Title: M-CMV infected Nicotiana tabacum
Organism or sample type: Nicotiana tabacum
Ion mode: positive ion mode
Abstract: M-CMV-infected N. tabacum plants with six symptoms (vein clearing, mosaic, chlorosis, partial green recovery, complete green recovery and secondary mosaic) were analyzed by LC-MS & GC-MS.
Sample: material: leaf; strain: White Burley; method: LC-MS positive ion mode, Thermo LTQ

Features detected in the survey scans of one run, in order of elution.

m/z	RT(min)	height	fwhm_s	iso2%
722.5	3.64	2.1e4	2	-
225.1	3.64	2.6e4	2	-
242.1	3.65	2.8e4	2	-
343.3	3.65	2.7e4	3	-
327.1	3.66	2.1e4	3	-
272.1	3.66	2.0e4	11	-
344.3	3.66	1.2e4	3	-
299.2	3.66	5.2e4	2	-
300.2	3.66	2.5e4	3	-
309.5	3.67	1.7e4	6	-
410.4	3.67	1.5e4	3	-
208.1	3.68	3.2e4	3	-
839.4	3.68	2.6e4	3	-
286.3	3.68	2.4e4	12	-
459.4	3.68	1.8e4	5	-
541.4	3.68	1.4e4	2	-
334.2	3.68	1.2e4	4	-
388.2	3.69	6.4e4	2	-
178.1	3.69	3.2e4	2	-
406.1	3.69	3.2e4	3	-
411.3	3.69	2.7e4	2	-
518.7	3.69	2.4e4	3	-
325.3	3.69	2.1e4	3	-
478.3	3.69	2.0e4	3	-
845.4	3.69	1.6e4	2	-
324.3	3.69	1.5e4	5	-
460.5	3.69	1.4e4	7	-
379.2	3.69	5.4e4	2	-
686.3	3.69	3.9e4	2	19
823.2	3.69	3.8e4	1	-
378.3	3.69	3.4e4	3	-
147.1	3.69	3.3e4	34	-
377.3	3.69	1.7e4	3	-
480.1	3.69	1.6e4	2	-
354.3	3.69	1.6e4	4	-
383.3	3.69	1.5e4	7	-
477.6	3.69	1.2e4	3	-
295.3	3.70	2.8e4	6	-
434.2	3.70	2.3e4	2	-
446.4	3.70	2.0e4	2	-
384.2	3.70	1.7e4	3	-
472.6	3.70	1.4e4	4	-
245.4	3.70	1.3e4	5	-
537.4	3.70	1.2e4	2	-
105.1	3.71	4.8e4	22	-
162.0	3.71	3.0e4	3	-
145.1	3.71	2.3e4	19	-
271.3	3.71	1.9e4	8	-
218.2	3.71	3.8e4	2	-
468.4	3.71	3.2e4	2	-
469.4	3.71	2.2e4	3	-
256.2	3.72	1.5e4	5	-
104.0	3.73	3.0e4	76	-
504.3	3.74	1.2e4	3	-
294.2	3.75	3.5e4	2	-
365.3	3.75	2.1e4	2	-
360.1	3.75	1.7e4	3	-
455.4	3.75	1.6e4	2	-
388.1	3.75	4.8e4	2	-
387.3	3.75	2.2e4	2	-
546.2	3.75	1.4e4	3	-
401.5	3.76	3.2e4	2	-
875.0	3.76	1.8e4	3	-
350.4	3.76	1.5e4	3	-
111.0	3.76	1.2e4	14	-
521.3	3.77	4.9e4	4	-
176.1	3.77	2.5e4	6	-
472.2	3.77	2.4e4	2	-
270.2	3.77	2.3e4	3	-
390.6	3.77	2.0e4	7	-
821.3	3.77	1.9e4	3	-
477.5	3.77	1.5e4	1	-
544.4	3.77	1.4e4	4	-
121.1	3.77	1.4e4	15	-
545.4	3.77	1.3e4	3	-
839.2	3.77	4.6e4	2	-
222.2	3.77	1.9e4	3	-
520.5	3.77	1.8e4	3	-
271.2	3.77	1.8e4	7	-
237.1	3.78	1.8e4	11	-
326.2	3.78	1.3e4	8	-
345.4	3.78	1.3e4	3	-
862.7	3.78	1.2e4	2	-
236.1	3.79	5.5e4	3	-
362.1	3.80	2.4e4	3	-
269.3	3.80	1.5e4	7	-
492.5	3.80	4.8e4	2	-
493.5	3.80	3.2e4	2	18
264.1	3.80	2.4e4	3	-
285.2	3.80	2.3e4	3	-
475.8	3.80	1.3e4	3	-
225.1	3.81	5.4e4	3	-
115.3	3.81	5.4e4	8	-
90.1	3.81	4.3e4	83	-
129.0	3.81	2.7e4	33	-
148.0	3.81	2.6e4	33	-
226.1	3.81	2.6e4	6	-
133.0	3.81	2.4e4	35	-
117.0	3.81	2.1e4	32	-
526.6	3.81	1.7e4	2	-
